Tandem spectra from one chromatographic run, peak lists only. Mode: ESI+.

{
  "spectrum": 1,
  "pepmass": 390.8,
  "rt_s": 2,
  "mz": [112.5,148.9,166.7,259.8,260.5,277.8,278.7],
  "intensity": [5,100,59,5,14,3,62]
}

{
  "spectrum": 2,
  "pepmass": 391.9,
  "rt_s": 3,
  "mz": [112.6,148.9,166.7,258.7,260.0,260.6,278.7],
  "intensity": [3,100,48,2,11,14,79]
}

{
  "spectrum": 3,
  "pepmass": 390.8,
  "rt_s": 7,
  "mz": [112.6,148.9,149.5,166.7,260.4,278.7],
  "intensity": [3,100,3,50,20,57]
}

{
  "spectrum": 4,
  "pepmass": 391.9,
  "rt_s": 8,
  "mz": [112.7,148.9,166.7,259.2,260.4,278.6,279.8],
  "intensity": [3,100,44,2,18,76,3]
}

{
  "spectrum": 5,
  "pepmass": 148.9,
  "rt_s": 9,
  "mz": [106.7,130.8,132.7,148.9],
  "intensity": [12,37,34,100]
}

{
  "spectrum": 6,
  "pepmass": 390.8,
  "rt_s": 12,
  "mz": [112.5,148.9,166.7,259.1,260.4,278.7],
  "intensity": [3,100,45,2,15,59]
}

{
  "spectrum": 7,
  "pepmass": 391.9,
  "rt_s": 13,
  "mz": [112.7,148.9,166.7,259.4,260.3,277.8,278.7],
  "intensity": [3,100,52,4,23,2,86]
}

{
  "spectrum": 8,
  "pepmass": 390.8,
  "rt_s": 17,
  "mz": [112.6,148.9,166.7,259.5,260.4,278.6],
  "intensity": [4,100,62,4,13,75]
}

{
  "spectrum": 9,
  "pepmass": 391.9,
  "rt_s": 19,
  "mz": [112.5,148.9,149.8,166.7,260.3,278.6,279.8],
  "intensity": [4,100,2,48,22,80,3]
}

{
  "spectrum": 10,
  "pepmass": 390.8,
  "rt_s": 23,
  "mz": [112.6,148.9,166.7,260.4,277.9,278.7],
  "intensity": [7,100,55,18,5,69]
}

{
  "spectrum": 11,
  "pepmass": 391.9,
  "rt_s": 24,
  "mz": [112.7,148.9,150.1,166.2,166.8,259.7,260.4,278.0,278.7,279.5],
  "intensity": [3,100,3,5,38,3,21,6,64,2]
}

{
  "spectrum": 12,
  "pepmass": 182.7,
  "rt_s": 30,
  "mz": [104.9,113.1,126.7,154.7,182.9],
  "intensity": [14,3,19,100,5]
}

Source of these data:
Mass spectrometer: LCQ Advantage
Run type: medium control
Treatment: taurolithocholic acid (TLCA)
Data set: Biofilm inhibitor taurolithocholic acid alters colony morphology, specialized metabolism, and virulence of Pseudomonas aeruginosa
